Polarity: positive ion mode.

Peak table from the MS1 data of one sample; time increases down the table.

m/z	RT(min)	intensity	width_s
258.892	0.08	1.3e1	3
142.960	0.10	1.7e1	4
130.962	0.12	4.4e1	12
186.952	0.13	3.0e1	11
143.953	0.17	2.2e1	10
186.952	0.23	3.0e1	11
158.956	0.38	7.6e1	7
139.961	0.38	1.4e1	3
130.963	0.40	5.2e1	8
158.959	0.43	8.2e1	23
143.957	0.43	2.1e1	19
130.966	0.47	4.2e1	4
107.950	0.50	1.3e1	2
113.961	0.55	4.3e1	27
118.946	0.58	1.2e1	3
113.963	0.63	4.2e1	6
186.954	0.63	2.3e1	3
130.961	0.64	2.9e1	5
146.163	0.68	3.3e1	3
232.915	0.69	1.6e1	4
450.890	0.70	7.5e1	4
442.865	0.70	4.8e1	4
203.968	0.70	3.6e1	3
984.770	0.70	3.3e1	3
725.836	0.70	3.2e1	3
558.827	0.70	3.0e1	3
530.856	0.70	2.8e1	3
418.864	0.70	1.2e1	4
611.876	0.71	8.0e1	3
386.912	0.71	8.0e1	3
755.836	0.71	7.3e1	4
112.965	0.71	7.3e1	4
870.813	0.71	6.2e1	2
557.849	0.71	5.7e1	4
752.832	0.71	5.3e1	3
499.883	0.71	5.2e1	3
100.022	0.71	5.1e1	4
110.313	0.71	4.5e1	3
500.886	0.71	3.9e1	3
680.827	0.71	3.9e1	3
116.984	0.71	3.7e1	4
867.818	0.71	3.6e1	3
265.926	0.71	3.2e1	3
115.987	0.71	2.9e1	2
586.876	0.71	2.7e1	4
153.031	0.71	2.3e1	3
336.915	0.71	2.2e1	4
617.821	0.71	2.0e1	3
883.813	0.71	1.9e1	4
910.808	0.71	1.4e1	3
314.948	0.71	1.3e1	3
614.862	0.72	6.9e1	3
583.872	0.72	6.2e1	3
497.900	0.72	4.6e1	4
297.935	0.72	4.5e1	4
241.991	0.72	4.4e1	2
701.779	0.72	3.7e1	3
132.997	0.72	3.4e1	5
785.805	0.72	3.2e1	4
265.921	0.72	3.2e1	4
567.837	0.72	2.8e1	4
604.845	0.72	1.5e1	4
555.839	0.73	5.7e1	3
454.888	0.73	3.7e1	4
152.035	0.73	3.1e1	3
110.542	0.73	2.4e1	2
105.000	0.74	2.7e1	5
190.908	0.78	5.2e1	3
1013.438	0.79	5.7e1	2
610.707	0.79	5.0e1	3
167.017	0.83	4.3e1	2
105.108	0.84	8.0e1	3
120.062	0.85	6.5e1	7
305.127	0.85	8.1e1	5
176.887	0.85	3.0e1	3
298.983	0.85	2.9e1	4
176.099	0.86	6.4e1	2
131.049	0.86	5.7e1	4
118.081	0.86	3.2e1	3
350.758	0.86	2.8e1	3
249.030	0.89	7.5e1	4
513.104	0.89	5.2e1	2
264.017	0.90	8.0e1	6
134.079	0.91	2.4e1	3
115.035	0.92	3.3e1	5
106.047	0.92	3.2e1	8
850.240	0.93	7.5e1	3
109.024	0.93	5.6e1	2
1027.325	0.93	4.8e1	3
1578.442	0.94	8.1e1	3
643.157	0.94	6.6e1	4
322.080	0.94	4.8e1	5
305.130	0.94	4.2e1	7
1408.899	0.94	2.9e1	3
673.160	0.95	7.3e1	3
696.206	0.95	7.1e1	3
265.013	0.95	6.5e1	4
514.111	0.95	6.4e1	4
381.637	0.95	5.8e1	3
381.535	0.95	5.0e1	4
